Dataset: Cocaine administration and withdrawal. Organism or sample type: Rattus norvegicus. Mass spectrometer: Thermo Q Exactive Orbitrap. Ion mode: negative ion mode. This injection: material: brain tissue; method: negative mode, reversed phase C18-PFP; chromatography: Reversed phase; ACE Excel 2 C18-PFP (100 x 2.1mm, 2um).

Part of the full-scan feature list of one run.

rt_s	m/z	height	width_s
55	199.0	1.1e4	3
55	297.2	6.5e3	3
55	333.2	1.2e4	2
55	346.2	1.0e4	2
55	587.0	8.2e3	4
55	482.3	6.1e3	3
55	647.1	6.0e3	2
56	862.1	3.3e4	2
56	867.1	3.2e4	3
56	352.0	6.1e3	2
56	265.1	1.5e4	2
57	357.1	1.9e4	2
57	263.1	1.2e4	2
57	949.1	1.1e4	2
57	480.1	8.0e3	2
57	589.1	9.5e3	1
57	205.1	7.3e3	3
57	441.2	6.5e3	4
57	971.2	6.2e3	3
58	305.1	3.9e4	2
58	187.1	1.3e4	3
58	372.1	3.3e4	2
58	245.2	1.5e4	2
59	243.1	2.0e4	2
59	413.2	1.9e4	5
59	413.8	8.4e3	4
60	192.0	3.5e4	3
60	303.0	2.8e4	4
60	111.0	2.0e4	2
60	147.1	1.1e4	3
61	249.1	1.2e4	2
61	299.2	6.5e3	3
62	196.0	1.6e4	2
62	767.0	1.1e4	4
62	262.1	8.6e3	2
62	926.2	8.5e3	9
62	230.1	7.7e3	2
62	259.2	6.5e3	2
62	197.0	6.3e3	3
62	631.1	2.4e4	2
63	253.0	1.8e4	4
63	397.1	1.3e4	3
63	975.9	1.1e4	2
63	154.1	6.8e3	4
63	271.1	6.6e3	3
63	245.1	6.6e3	3
63	628.1	5.8e3	1
63	402.1	5.6e3	2
63	121.0	1.7e4	4
63	533.2	1.5e4	3
63	157.1	1.1e4	3
63	337.1	7.5e3	2
63	925.2	1.9e4	11
63	145.1	1.1e4	2
63	217.1	9.4e3	3
64	242.0	3.1e4	2
65	165.0	3.4e4	8
65	254.1	2.0e4	2
66	269.1	1.3e4	2
66	849.0	6.3e3	4
66	865.0	6.0e3	4
67	168.1	1.3e4	2
67	286.1	9.3e3	2
68	346.1	1.8e4	2
68	322.1	8.0e3	2
68	632.1	7.3e3	3
68	276.1	1.7e4	4
68	577.3	1.6e4	3
68	355.1	1.4e4	3
69	300.2	7.8e3	4
69	233.0	1.8e4	3
69	170.1	6.6e3	3
71	494.1	3.0e4	2
71	359.1	1.6e4	2
71	187.2	6.1e3	2
71	361.1	5.9e3	2
72	216.1	8.7e3	3
72	413.2	8.7e3	3
72	358.1	2.4e4	2
72	180.1	1.7e4	3
73	205.0	5.6e3	5
74	234.9	1.3e4	4
74	191.1	2.7e4	4
74	190.1	8.9e3	4
74	192.1	7.2e3	3
75	236.1	2.4e4	3
75	299.1	6.6e3	3
75	329.1	6.5e3	5
75	469.2	5.9e3	3
75	206.0	2.8e4	3
75	466.0	1.2e4	2
75	446.8	9.9e3	2
75	277.1	7.3e3	4
75	162.1	6.4e3	3
77	243.1	2.3e4	3
77	461.3	9.6e3	2
77	335.1	1.7e4	2
77	396.3	6.5e3	3
78	233.1	7.6e3	2
78	575.2	2.4e4	3
78	342.2	1.3e4	2
78	215.2	1.0e4	2
78	275.1	8.3e3	2
78	280.2	7.7e3	2
79	398.2	1.3e4	3
79	504.2	6.8e3	2
79	137.0	5.7e3	2
79	273.1	2.8e4	2
79	509.9	9.1e3	2
79	491.2	7.1e3	3
80	370.1	1.7e4	2
80	473.0	1.3e4	2
80	192.1	6.0e3	2
80	656.4	3.4e4	3
80	379.2	6.2e3	2
81	344.2	4.0e4	2
81	224.1	2.3e4	2
81	148.1	9.2e3	2
81	841.5	9.0e3	2
81	502.9	8.6e3	4
81	803.1	8.5e3	3
81	623.1	6.4e3	2
81	272.2	6.4e3	4
81	188.1	1.5e4	3
81	384.2	1.0e4	3
81	399.2	9.9e3	3
81	503.0	9.4e3	2
81	957.7	7.6e3	2
81	362.1	6.3e3	3
81	581.3	5.6e3	2
82	401.2	3.1e4	2
82	116.1	9.2e3	2
82	599.2	7.7e3	4
82	930.4	7.2e3	3
82	266.1	7.1e3	2
82	662.0	2.1e4	2
82	358.1	1.6e4	2
83	433.3	8.9e3	2
83	359.2	7.5e3	2
83	440.1	7.2e3	3
83	352.2	7.1e3	2
83	340.2	6.9e3	3
83	512.9	9.1e3	3
83	149.0	8.8e3	2
83	269.1	7.3e3	2
83	521.1	6.6e3	3
83	472.3	5.7e3	2
83	155.1	1.9e4	2
83	289.0	1.1e4	2
83	341.1	7.3e3	2
83	473.2	6.6e3	1
83	197.1	6.5e3	17
83	201.1	6.3e3	2
84	374.1	3.4e4	2
84	386.2	3.2e4	2
84	281.1	3.2e4	2
84	113.0	9.8e3	2
84	370.3	9.5e3	1
84	306.0	8.7e3	2
84	190.1	6.6e3	2
84	178.0	6.5e3	2
84	277.1	6.0e3	2
84	329.1	2.9e4	2
84	179.0	2.6e4	2
84	553.9	1.6e4	1
84	417.1	1.6e4	1
84	423.1	1.6e4	3
84	409.1	1.1e4	2
84	173.1	1.1e4	2
84	424.2	9.5e3	2
84	344.1	6.4e3	3
85	381.2	3.7e4	2
85	404.1	1.7e4	2
85	461.4	1.4e4	1
85	310.1	1.8e4	2
85	88.0	1.3e4	2
85	298.0	6.4e3	3
85	436.4	2.4e4	3
85	146.1	1.5e4	2
85	116.1	1.2e4	2
85	316.1	6.0e3	3
85	547.2	5.8e3	3
85	678.2	5.7e3	1
86	374.2	2.6e4	2
86	302.1	1.9e4	2
86	380.2	1.4e4	1
86	231.1	6.0e3	2
86	476.1	2.1e4	1
86	435.2	1.6e4	2
86	289.1	6.4e3	2
87	160.1	2.4e4	2
87	290.2	2.0e4	2
87	454.2	1.4e4	3
87	422.3	9.6e3	2
87	201.1	7.5e3	2
87	389.1	6.5e3	3
87	351.1	6.3e3	2
87	400.1	1.2e4	2
87	317.2	9.7e3	2
87	391.2	6.8e3	3
87	769.0	5.7e3	5
88	236.2	3.6e4	2
88	453.2	1.8e4	2
88	494.9	1.6e4	2
88	224.1	1.6e4	2
88	483.9	1.3e4	1
88	272.2	1.3e4	2
88	355.0	8.5e3	2
88	482.0	7.7e3	2
88	394.1	1.1e4	2
88	506.2	7.6e3	2
89	345.1	6.4e3	2
89	166.1	6.1e3	2
89	324.2	3.6e4	3
89	221.2	3.1e4	2
89	167.0	2.5e4	3
89	219.1	1.4e4	2
89	465.3	1.2e4	2
89	628.9	1.1e4	2
89	256.2	9.4e3	2
89	767.5	9.2e3	2
89	541.0	8.2e3	3
89	438.1	6.3e3	2
89	289.1	9.7e3	2
89	301.2	8.5e3	5
89	235.1	7.7e3	2
89	531.0	7.5e3	2
89	141.1	7.1e3	2
90	216.0	3.8e4	2
90	350.1	1.9e4	4
90	206.1	1.9e4	2
90	622.0	1.4e4	3
90	689.1	1.3e4	2
90	475.3	1.2e4	2
90	419.3	8.0e3	1
90	274.1	4.1e4	2
90	259.2	2.3e4	2
90	302.1	2.0e4	2
90	460.2	1.3e4	2
90	229.1	1.3e4	2
90	688.2	1.3e4	2
90	574.3	7.9e3	2
90	700.2	7.6e3	3
90	273.4	5.8e3	2
91	257.1	3.5e4	2
91	680.0	2.7e4	2
91	228.1	2.0e4	2
91	476.3	2.0e4	2
91	305.2	1.5e4	2
91	531.9	6.3e3	4
91	503.2	1.0e4	2
91	451.1	8.0e3	4
91	634.2	5.7e3	2
92	681.1	4.1e4	2
92	835.0	3.2e4	2
92	736.0	2.5e4	2
92	567.2	2.2e4	2
92	444.2	9.5e3	2
92	279.2	5.6e3	4
92	330.1	1.7e4	2
92	598.0	1.6e4	2
92	810.3	1.5e4	4
92	251.1	1.0e4	2
92	207.2	9.6e3	2
92	359.3	6.5e3	2
92	712.0	6.5e3	4
92	163.0	5.6e3	2
93	208.1	2.3e4	2
93	411.1	6.8e3	2
93	557.2	5.7e3	2
93	420.2	3.0e4	2
93	858.9	2.4e4	1
93	687.8	1.0e4	3
94	229.0	3.5e4	2
94	591.2	2.9e4	3
94	264.2	7.6e3	3
94	436.2	6.6e3	2
94	713.0	6.5e3	2
94	372.1	3.4e4	2
94	663.9	1.7e4	2
94	393.1	1.4e4	2
94	753.0	1.3e4	2
94	478.1	8.1e3	2
94	645.1	5.8e3	3
94	610.2	5.6e3	2
94	369.1	1.9e4	2
94	945.9	1.8e4	2
94	243.2	1.0e4	2
94	409.2	8.2e3	2
94	364.2	6.4e3	3
94	235.2	6.2e3	2
95	170.0	3.6e4	2
95	850.0	3.3e4	2
95	204.1	2.5e4	2
95	824.9	2.5e4	2
95	141.4	1.3e4	2
95	663.0	9.6e3	4
95	847.3	6.7e3	3
95	541.9	6.1e3	1
95	126.1	5.6e3	2
95	694.8	3.4e4	2
95	977.8	2.9e4	2
95	768.9	1.7e4	2
95	453.2	8.9e3	2
95	896.0	8.4e3	4
95	288.2	8.0e3	2
95	205.1	7.9e3	2
95	977.1	7.5e3	4
95	326.2	7.4e3	2
95	150.1	6.0e3	1
96	316.1	2.1e4	2
96	240.0	1.0e4	2
96	330.1	9.8e3	2
96	896.6	6.4e3	3
96	949.0	5.9e3	3
96	383.2	2.0e4	2
96	228.0	1.5e4	2
96	327.2	1.3e4	2
96	315.2	8.0e3	3
97	393.1	1.9e4	2
97	435.2	1.6e4	4
97	341.1	1.0e4	2
97	419.1	1.2e4	1
97	245.1	1.2e4	2
97	162.1	1.0e4	2
97	325.1	9.9e3	2
97	434.2	9.1e3	9
97	454.2	7.7e3	2
98	542.3	2.0e4	2
98	590.0	1.3e4	2
98	137.1	1.2e4	4
98	677.2	8.9e3	2
98	452.2	8.6e3	8
98	286.2	6.1e3	2
98	230.2	5.7e3	2
98	344.0	3.8e4	2
98	386.2	8.8e3	2
98	619.1	7.2e3	2
98	429.2	6.3e3	2
98	442.1	5.7e3	2
99	316.1	2.6e4	2
99	164.0	2.3e4	3
99	274.2	2.1e4	2
99	192.1	1.9e4	2
99	650.2	1.1e4	3
99	488.1	2.8e4	4
99	464.1	1.4e4	2
99	175.1	1.1e4	5
99	407.2	6.1e3	3
100	174.0	9.7e3	2
100	269.1	9.5e3	2
100	466.2	5.8e3	4
100	266.1	2.6e4	2
100	475.2	1.4e4	2
100	501.1	8.9e3	1
100	500.2	8.3e3	2
100	350.2	6.4e3	2
101	400.1	4.0e4	2
101	227.2	1.9e4	2
101	259.1	1.9e4	2
101	635.1	9.6e3	3
101	489.2	9.6e3	4
101	738.9	8.4e3	2
101	263.2	7.1e3	2
101	739.9	6.8e3	2
102	314.1	1.8e4	4
102	229.2	1.7e4	2
102	244.1	1.6e4	2
102	467.1	6.1e3	3
102	194.1	1.8e4	2
102	257.2	1.6e4	2
102	125.0	1.1e4	2
102	375.2	6.2e3	2
102	495.2	5.8e3	2
102	478.0	5.7e3	3
103	274.1	1.3e4	2
103	281.2	1.1e4	3
103	876.2	1.0e4	3
103	499.2	7.7e3	3
103	477.1	6.1e3	3
103	497.0	5.9e3	4
103	258.1	3.2e4	2
103	447.3	7.7e3	2
103	400.2	4.1e4	2
103	288.1	2.3e4	2
103	549.2	9.5e3	2
103	217.1	6.2e3	4
104	256.2	1.5e4	4
104	362.2	1.4e4	2
104	469.3	1.3e4	2
104	287.2	5.8e3	3
104	383.2	3.2e4	2
104	692.1	1.5e4	4
104	396.2	6.5e3	2
104	514.0	5.6e3	2
105	208.1	2.9e4	3
105	683.9	1.3e4	1
105	547.2	1.1e4	2
105	160.0	1.0e4	2
105	557.1	1.0e4	2
